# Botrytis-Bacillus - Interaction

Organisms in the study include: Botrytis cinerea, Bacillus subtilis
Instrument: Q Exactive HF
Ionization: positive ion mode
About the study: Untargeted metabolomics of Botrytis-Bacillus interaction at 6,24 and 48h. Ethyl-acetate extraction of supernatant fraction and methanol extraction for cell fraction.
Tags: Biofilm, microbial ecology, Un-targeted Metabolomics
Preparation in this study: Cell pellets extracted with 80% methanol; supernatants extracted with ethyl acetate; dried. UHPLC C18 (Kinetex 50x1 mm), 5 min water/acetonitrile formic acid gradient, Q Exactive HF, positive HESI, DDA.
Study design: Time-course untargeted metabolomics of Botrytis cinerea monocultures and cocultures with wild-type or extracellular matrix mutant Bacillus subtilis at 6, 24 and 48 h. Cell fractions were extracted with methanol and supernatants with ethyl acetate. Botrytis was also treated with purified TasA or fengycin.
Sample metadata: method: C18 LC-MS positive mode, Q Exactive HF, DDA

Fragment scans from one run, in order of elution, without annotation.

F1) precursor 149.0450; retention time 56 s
 m/z (Th) intensity
===================
  91.0579       100
 149.0450        56
  73.0473        49
  93.0372        48
  75.0268        26
 121.0283        22
 115.9703        20
 116.9665        19
  79.0549        11
 138.9862        10

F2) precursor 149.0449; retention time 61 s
 m/z (Th) intensity
===================
 121.0289       100
  91.0580        81
 149.0438        47
  93.0378        38
  73.0478        35
  65.0396        32
 115.9706        24
 121.0398        23
  75.0270        15
 116.9669        12

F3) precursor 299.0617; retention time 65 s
 m/z (Th) intensity
===================
 299.0616       100
 283.0290        23
 220.2238        16
 285.0280        13
 281.0517         8
  91.0578         7
  73.0475         5
  54.0270         3
 149.1653         3

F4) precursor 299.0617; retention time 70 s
 m/z (Th) intensity
===================
 299.0616       100
 283.0286        20
 220.2249        11
 285.0284        10
 281.0513         7
  91.0579         5
 266.9985         4
 220.1959         3
  73.0473         3
 243.8645         3

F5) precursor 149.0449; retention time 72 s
 m/z (Th) intensity
===================
 121.0285       100
  91.0578        95
 149.0441        59
  93.0369        42
  73.0472        42
  65.0391        37
  75.0266        33
 115.9703        33
 121.0387        19
 138.9867        12

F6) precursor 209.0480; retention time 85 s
 m/z (Th) intensity
===================
 203.9379       100
 209.0458        22
 115.9703        21
  92.0347        16

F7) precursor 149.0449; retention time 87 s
 m/z (Th) intensity
===================
  91.0579       100
 149.0441        61
  73.0474        50
  93.0374        46
 121.0289        46
  75.0267        39
 115.9701        24
 116.9662        17
 121.0655        13
  65.0393        10

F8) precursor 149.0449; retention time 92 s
 m/z (Th) intensity
===================
  91.0580       100
 149.0446        62
  73.0476        50
  93.0373        50
 121.0285        31
  75.0267        24
 115.9703        22
 138.9859        18
 121.0646        17
  79.9491        11

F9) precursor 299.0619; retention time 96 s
 m/z (Th) intensity
===================
 299.0614       100
 283.0298        22
 220.2276        14
 285.0267        11
 281.0515         8
 220.2010         5
 266.9985         5
  91.0576         4
 175.9452         4
  73.9048         4

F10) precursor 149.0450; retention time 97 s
 m/z (Th) intensity
===================
  91.0578       100
 149.0444        48
  73.0473        45
  93.0372        43
 121.0286        37
  75.0268        26
 115.9704        19
 121.0649        16
 138.9857        10
 116.9661        10

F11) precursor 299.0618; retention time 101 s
 m/z (Th) intensity
===================
 299.0617       100
 283.0302        17
 220.2274        14
 285.0274        12
 220.1976         6
 281.0518         5
 268.9980         4
 153.8986         4
 181.9386         3

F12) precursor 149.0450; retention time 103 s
 m/z (Th) intensity
===================
  91.0579       100
 149.0449        56
  73.0476        45
  93.0374        45
 121.0285        31
  75.0269        24
 115.9705        18
 133.0145        12
 116.9664        12
 138.9859        11

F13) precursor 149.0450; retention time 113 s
 m/z (Th) intensity
===================
  91.0579       100
  73.0473        41
 149.0448        37
  93.0369        36
  75.0267        28
 115.9701        24
 121.0285        23
 121.0641        10
 116.9666         9
 133.0664         9

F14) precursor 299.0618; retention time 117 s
 m/z (Th) intensity
===================
 299.0618       100
 220.2166        27
 283.0296        19
 285.0269         9
  91.0575         8
 199.8664         5
 266.9991         5

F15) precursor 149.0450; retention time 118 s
 m/z (Th) intensity
===================
  91.0578       100
 149.0444        58
  93.0371        51
  73.0471        51
  75.0267        36
 121.0285        33
 115.9707        17
 116.9668        14
  79.9493        11

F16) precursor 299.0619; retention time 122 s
 m/z (Th) intensity
===================
 299.0615       100
 220.2203        21
 283.0302        19
 285.0260        12
 220.1931         9
  91.0578         9
  73.0474         5
  86.0965         4

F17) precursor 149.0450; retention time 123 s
 m/z (Th) intensity
===================
  91.0578       100
 149.0448        63
  93.0371        51
  73.0474        43
 115.9702        27
 121.0286        24
  75.0267        23
 138.9856        14
  65.0393         9
 136.0024         9

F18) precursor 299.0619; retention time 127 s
 m/z (Th) intensity
===================
 299.0619       100
 283.0291        19
 220.2036        13
 220.2343         7
  91.0577         7
 285.0312         6
 281.0489         5
  60.9882         5
  73.0472         4
  62.9066         4

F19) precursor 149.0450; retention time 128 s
 m/z (Th) intensity
===================
  91.0579       100
 149.0445        75
  93.0374        62
  73.0473        60
  75.0267        41
 121.0287        34
 115.9701        32
  79.9493        11
 106.9839        10

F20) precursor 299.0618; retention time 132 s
 m/z (Th) intensity
===================
 299.0615       100
 283.0297        18
 220.2326        13
 220.2062        13
 285.0302        11
 266.9986         6
 151.0560         5
  91.0580         5
 141.0832         4
 144.8338         4

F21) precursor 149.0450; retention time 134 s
 m/z (Th) intensity
===================
  91.0579       100
 149.0446        65
  73.0473        53
  93.0374        50
  75.0268        40
 121.0283        37
 115.9704        27
 138.9856        15

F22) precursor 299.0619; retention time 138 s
 m/z (Th) intensity
===================
 299.0615       100
 220.2174        29
 283.0299        19
 285.0278        11
 281.0529         7
 115.1458         5

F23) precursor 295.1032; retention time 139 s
 m/z (Th) intensity
===================
 283.0304       100
 266.9988        37
  91.0577        33
 225.0427        21
 224.1218        17
 224.0967        14
  73.0473        14
 281.0524        11
 226.0107         9
 171.0731         8

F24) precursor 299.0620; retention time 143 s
 m/z (Th) intensity
===================
 299.0617       100
 220.2269        18
 283.0308        18
 220.1942         8
 224.0995         8
 285.0286         6
 209.7914         5
 228.1112         5
 297.1283         5

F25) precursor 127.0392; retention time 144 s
 m/z (Th) intensity
===================
 127.0391       100
  55.0184        12
  81.0337        12
  71.0496        11
 109.0284         9
  99.0448         9
 116.9667         8
  53.0391         5
  69.0702         5
  86.0974         5

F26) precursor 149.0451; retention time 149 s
 m/z (Th) intensity
===================
  91.0579       100
 149.0446        65
  73.0474        51
  93.0373        51
 121.0286        48
  75.0268        46
 115.9703        22
 116.9664        15
 138.9869        13
  71.0955        13

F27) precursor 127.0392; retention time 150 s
 m/z (Th) intensity
===================
 127.0391       100
  71.0497        20
  55.0185        16
  53.0393        11
 109.0284        10
  81.0340        10
  81.0704         7
  99.0442         7
 116.9663         6
  86.0968         5

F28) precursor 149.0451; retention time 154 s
 m/z (Th) intensity
===================
  91.0579       100
  93.0373        58
 149.0445        54
  73.0472        40
 121.0285        36
  75.0268        32
 115.9702        22
 138.9863         9

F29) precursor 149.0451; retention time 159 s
 m/z (Th) intensity
===================
  91.0580       100
  93.0373        73
 149.0444        61
  73.0473        53
 121.0289        43
  75.0268        32
  65.0395        14
 115.9702        14
  93.0706        13
 138.9863        11

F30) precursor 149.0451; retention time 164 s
 m/z (Th) intensity
===================
  91.0581       100
 149.0450        52
  93.0375        49
  73.0474        41
 121.0289        32
  75.0268        30
 115.9703        20
 138.9860        11
 127.1633        11
  65.0390        11

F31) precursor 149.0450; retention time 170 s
 m/z (Th) intensity
===================
  91.0578       100
 121.0288        44
  73.0476        43
 149.0448        43
  93.0369        39
  75.0268        31
 138.9860        15
 115.9697        12
  65.0391        11
  56.8948         8

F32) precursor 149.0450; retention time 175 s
 m/z (Th) intensity
===================
  91.0578       100
 121.0285        64
 149.0448        56
  93.0376        54
  73.0474        36
  75.0268        31
 115.9699        19
 121.0390        15
  93.0706        14
  81.0368         9

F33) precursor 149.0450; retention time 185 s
 m/z (Th) intensity
===================
  91.0578       100
 149.0454        53
  73.0473        49
  93.0369        47
  75.0267        37
 121.0287        27
 115.9705        23
 111.0449        12
  65.0391        12

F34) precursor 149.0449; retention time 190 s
 m/z (Th) intensity
===================
  91.0579       100
 149.0442        53
  73.0475        48
  93.0368        46
  75.0266        39
 121.0286        25
  65.0390        23
  66.9474         9

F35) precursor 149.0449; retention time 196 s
 m/z (Th) intensity
===================
  91.0579       100
 149.0449        55
  73.0474        51
  93.0371        39
  75.0267        34
 121.0285        27
 115.9700        20
  65.0392        13
  86.9613        11
 101.8530        10

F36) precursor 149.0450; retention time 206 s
 m/z (Th) intensity
===================
  91.0580       100
 149.0447        68
  93.0370        46
  73.0475        41
 121.0285        35
  75.0267        29
 115.9698        22
  65.0390        12
  83.0486        11
  52.0541        10

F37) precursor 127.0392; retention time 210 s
 m/z (Th) intensity
===================
 127.0392       100
  71.0495        15
  99.0439        13
  55.0185        13
 109.0285        12
  81.0339        11
  81.0701         6
  86.0966         6
  53.0391         6
  73.0319         5

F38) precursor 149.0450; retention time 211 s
 m/z (Th) intensity
===================
  91.0579       100
  93.0372        57
  73.0475        50
 149.0446        39
 121.0285        33
  75.0267        28
  62.0539        10
  75.8771         9

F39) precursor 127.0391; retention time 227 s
 m/z (Th) intensity
===================
 127.0391       100
  71.0498        16
  99.0444        12
  55.0185        11
  81.0340         9
  53.0391         9
  86.0969         7
 109.0289         7
  81.0704         5
 102.9016         5

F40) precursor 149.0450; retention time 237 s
 m/z (Th) intensity
===================
  91.0580       100
  73.0473        47
 149.0448        45
  93.0368        39
  75.0268        30
 121.0286        26
  65.0393        18
 115.9705        15

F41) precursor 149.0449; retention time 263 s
 m/z (Th) intensity
===================
  91.0578       100
  93.0372        59
 149.0442        56
 121.0290        49
  73.0472        39
  75.0268        19
 108.9984        12
  65.0391        10

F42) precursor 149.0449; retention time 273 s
 m/z (Th) intensity
===================
  91.0579       100
 121.0287        71
 149.0442        64
  93.0375        57
  73.0473        46
  75.0266        33
  65.0394        17
  93.0714        13
  93.0429        11

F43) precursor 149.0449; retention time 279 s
 m/z (Th) intensity
===================
  91.0579       100
 121.0287        53
 149.0444        49
  73.0474        42
  93.0368        30
  75.0267        25
  65.0392        22
 121.0385        14
 121.0655        11
  78.9180        10

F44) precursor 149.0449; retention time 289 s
 m/z (Th) intensity
===================
  91.0579       100
  73.0474        39
  75.0266        34
 149.0451        34
 121.0287        33
  93.0371        30
  65.0391        15

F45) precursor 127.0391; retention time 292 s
 m/z (Th) intensity
===================
 127.0391       100
  55.0185        13
  71.0498        13
 109.0287         9
  99.0443         6
  86.0964         6
  69.0341         6
  67.9356         6
 100.9549         6
 118.9670         5

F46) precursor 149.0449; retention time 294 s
 m/z (Th) intensity
===================
  91.0580       100
 149.0448        53
 121.0286        40
  73.0474        39
  93.0370        35
  75.0268        23
  65.0394        13
 121.0387        11

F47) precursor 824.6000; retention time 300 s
 m/z (Th) intensity
===================
 376.2597       100
  74.0971        84
 449.3499        29
 224.1268        13
 152.1321         5
 170.8206         5
 258.0342         5
  78.0990         4

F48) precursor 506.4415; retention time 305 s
 m/z (Th) intensity
===================
  74.0971       100
 224.1319        12
  57.0706        12
 498.2351         5
 471.7202         5
 184.2303         4
 294.1763         4
 345.6606         4

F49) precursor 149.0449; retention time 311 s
 m/z (Th) intensity
===================
  91.0580       100
  93.0373        66
 121.0285        63
  73.0475        53
 149.0450        52
  75.0267        29
  65.0392        18
 103.8508        14
  62.9603        13

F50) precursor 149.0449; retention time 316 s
 m/z (Th) intensity
===================
  91.0578       100
 121.0287        49
 149.0451        49
  93.0369        37
  73.0473        34
  75.0268        21
  72.9829        12
 144.1796        10

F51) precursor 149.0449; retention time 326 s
 m/z (Th) intensity
===================
  91.0580       100
 149.0445        55
  73.0473        44
  93.0370        42
 121.0284        35
  75.0268        33
  65.0393        17
 105.0339        14
 138.8159        12

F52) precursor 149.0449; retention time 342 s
 m/z (Th) intensity
===================
  91.0578       100
 121.0290        82
 149.0447        57
  93.0366        55
  73.0473        35
  75.0268        32
  65.0390        28
  86.9564        17
 122.9366        14

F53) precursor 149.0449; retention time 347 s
 m/z (Th) intensity
===================
  91.0579       100
 121.0285        87
 149.0448        56
  93.0370        34
  73.0473        34
  75.0267        24
 121.0385        17
  58.9277        15
  95.1132        14
 106.0431        14

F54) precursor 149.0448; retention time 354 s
 m/z (Th) intensity
===================
 121.0286       100
  91.0579        36
 121.0398        26
  65.0392        23
 149.0450        23
 111.0445        16
  93.0365        11
  73.0471         9

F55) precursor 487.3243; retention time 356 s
 m/z (Th) intensity
===================
 429.3176       100
 224.1542        75
 365.2293        36
  50.9331        26
  81.9890        24

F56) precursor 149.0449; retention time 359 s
 m/z (Th) intensity
===================
 121.0293       100
  91.0577        83
 149.0447        76
  75.0268        31
  73.0475        29
  93.0374        27
 121.0378        23

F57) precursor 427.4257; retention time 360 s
 m/z (Th) intensity
===================
  74.0971       100
 220.0884        15
  57.0705        11
  84.0814         3
 162.0888         3
 404.0980         3
 105.0203         3

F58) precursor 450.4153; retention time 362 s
 m/z (Th) intensity
===================
  74.0971       100
 218.2766        18
  57.0706        11
 303.3312         3
 301.8144         2
 268.3119         2

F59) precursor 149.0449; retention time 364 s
 m/z (Th) intensity
===================
  91.0581       100
 121.0284        92
 149.0449        66
  93.0370        58
  73.0475        30
  65.0392        24
 121.0382        23

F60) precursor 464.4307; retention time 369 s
 m/z (Th) intensity
===================
  74.0970       100
  57.0706        11

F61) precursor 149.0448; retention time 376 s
 m/z (Th) intensity
===================
  91.0578       100
  73.0474        81
  64.0918        61

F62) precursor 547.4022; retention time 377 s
 m/z (Th) intensity
===================
  74.0970       100
 362.1871        21
 218.0606        12
  57.0706        11
 306.1242         9
 418.2495         9
 250.0618         6
 474.3110         3

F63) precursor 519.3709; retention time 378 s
 m/z (Th) intensity
===================
 362.1876       100
 306.1254        41
 418.2505        37
 250.0620        21
 303.3300        16
 511.3463         7
 192.0238         6

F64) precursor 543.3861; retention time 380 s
 m/z (Th) intensity
===================
 543.3865       100
 224.1570        11
 224.1807        11
 282.1477         6
  77.0702         5

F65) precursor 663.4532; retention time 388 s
 m/z (Th) intensity
===================
 495.2662       100
 439.2031        59
 383.1403        39
 551.3290        36
 327.0785        29
  57.0705        18
 607.3840         7
 224.1703         5
  55.0284         4
 186.1396         3

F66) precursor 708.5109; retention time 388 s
 m/z (Th) intensity
===================
 495.2655       100
 439.2025        63
 551.3281        51
 383.1401        43
 607.3933        31
 327.0776        14
  57.0705        13
 224.1660         8
 663.4467         6
  74.0969         5

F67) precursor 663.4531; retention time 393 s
 m/z (Th) intensity
===================
 495.2657       100
 439.2023        70
 383.1410        50
 327.0784        46
 551.3270        38
  57.0705        27
 607.3877        10
 224.1427         7
 224.1663         7
 439.2685         4

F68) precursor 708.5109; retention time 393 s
 m/z (Th) intensity
===================
 495.2655       100
 439.2033        62
 551.3279        51
 607.3890        33
 383.1407        31
 327.0783        17
  57.0706        17
 663.4535         6
 303.3240         6
 495.1820         4

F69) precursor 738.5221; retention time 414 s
 m/z (Th) intensity
===================
  74.0970       100
  57.0705        19
 591.3613        13
 224.1453        11
 647.4228        10
 224.1242         8
  86.0840         8
  62.0830         6
  66.0908         5

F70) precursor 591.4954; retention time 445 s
 m/z (Th) intensity
===================
 591.4951       100
 224.1279         5
 226.1141         4
 255.0258         4
 268.0611         3
 314.8829         3

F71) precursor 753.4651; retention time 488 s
 m/z (Th) intensity
===================
 198.9744       100
 753.4636        27
 216.9854         9
 423.1861         6
 176.9922         5
 124.9379         4
 303.3194         4
 497.2180         3
 437.2063         2
 287.1925         2

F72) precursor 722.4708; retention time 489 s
 m/z (Th) intensity
===================
 722.4693       100
 167.9799        71
 124.9375        34
 401.2063        22
 185.9904        20
 466.2294        17
 415.2224        10
 301.2128        10
 176.9928        10
 423.1866         9

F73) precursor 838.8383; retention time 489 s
 m/z (Th) intensity
===================
 226.9515       100
  90.9771        50
 158.9642        49
 362.9261        20
 430.9092         7
 294.9387         5
 224.1184         3

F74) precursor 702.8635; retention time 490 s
 m/z (Th) intensity
===================
 226.9514       100
  90.9771        60
 158.9641        48
 362.9239         9
 303.3266         5
 120.9660         5
 164.0088         3
 472.0848         2
  53.9530         2
 284.2917         2

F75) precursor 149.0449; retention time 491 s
 m/z (Th) intensity
===================
  91.0575       100
 149.0448        63
  93.0367        52
 121.0279        47
  75.0269        43
 132.0388        35
  85.9252        32

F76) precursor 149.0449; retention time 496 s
 m/z (Th) intensity
===================
  91.0577       100
 121.0285        57
  93.0370        48
 149.0450        43
  73.0474        40
  75.0268        40
 121.0391        25
 116.9717        21
  65.0393        19
 126.9446        15

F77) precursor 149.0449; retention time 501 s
 m/z (Th) intensity
===================
  91.0578       100
 149.0449        67
  93.0368        49
 121.0283        46
  75.0266        46
  73.0472        38
 113.9637        20

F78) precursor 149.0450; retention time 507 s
 m/z (Th) intensity
===================
  91.0578       100
 149.0448        66
  93.0371        61
  73.0473        49
 121.0287        42
  75.0266        28
 131.9744        24
  72.9376        21
 115.9703        17
 107.9064        17

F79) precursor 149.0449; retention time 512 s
 m/z (Th) intensity
===================
  91.0579       100
 149.0449        64
  73.0473        61
  93.0369        57
 107.9062        40
 121.0285        40
 113.9638        32
 115.9699        29
 143.9269        29
 138.9862        29

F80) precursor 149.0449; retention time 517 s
 m/z (Th) intensity
===================
  91.0580       100
 149.0448        54
  93.0370        51
 115.9701        46
  73.0473        44
 121.0282        34
 143.9270        34
 113.9634        23
 107.9060        21
  75.0267        20

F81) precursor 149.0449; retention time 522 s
 m/z (Th) intensity
===================
  91.0578       100
  93.0371        56
 149.0448        45
 115.9700        38
  75.0266        35
  73.0473        35
 121.0286        29
 143.9270        28
 116.9665        27
 107.9063        25

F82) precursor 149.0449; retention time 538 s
 m/z (Th) intensity
===================
  91.0578       100
 149.0446        74
  93.0374        53
  73.0474        45
 115.9701        27
 143.9275        25
 107.9062        23
 121.0283        19
  75.0268        13
 116.9662        12

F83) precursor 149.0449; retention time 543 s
 m/z (Th) intensity
===================
  91.0579       100
  93.0374        48
  73.0475        47
 149.0451        45
 121.0285        38
 115.9703        32
  75.0266        27
 107.9062        24
 143.9276        18
 116.9666        16

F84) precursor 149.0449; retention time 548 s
 m/z (Th) intensity
===================
  91.0578       100
 149.0448        54
  73.0474        53
  93.0374        47
  75.0266        33
 115.9704        29
 121.0289        22
 107.9064        17
 116.9666        15
 138.9860        13

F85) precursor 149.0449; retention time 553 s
 m/z (Th) intensity
===================
  91.0578       100
 149.0448        59
  93.0370        52
  73.0473        43
  75.0268        30
 121.0284        29
 115.9701        26
 116.9665        19
 143.9271        17
 107.9062        13

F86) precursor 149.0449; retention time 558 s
 m/z (Th) intensity
===================
  91.0578       100
 149.0448        55
  73.0475        52
  93.0374        51
 115.9702        43
  75.0266        33
 121.0281        31
 116.9665        31
 138.9864        26
 107.9057        20

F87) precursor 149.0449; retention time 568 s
 m/z (Th) intensity
===================
  91.0580       100
 149.0446        67
  73.0476        61
  93.0372        58
  75.0268        27
 121.0286        27
 115.9703        26
 138.9866        16
 107.9066        14
 116.9667        14

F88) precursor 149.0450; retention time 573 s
 m/z (Th) intensity
===================
  91.0579       100
 149.0448        55
  73.0474        48
  93.0373        44
  75.0267        37
 115.9704        26
 121.0285        26
 138.9857        15
 116.9662        15
 143.9280        10

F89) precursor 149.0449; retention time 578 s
 m/z (Th) intensity
===================
  91.0579       100
 149.0448        43
  73.0474        38
  93.0374        38
 115.9703        27
  75.0267        22
 121.0285        19
 116.9668        10
  59.9510         7

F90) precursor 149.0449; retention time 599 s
 m/z (Th) intensity
===================
  91.0580       100
 149.0445        57
  93.0372        49
  73.0472        35
  75.0269        28
 121.0286        25
 115.9702        24
 138.9855        12
 116.9663         9
 121.0385         7
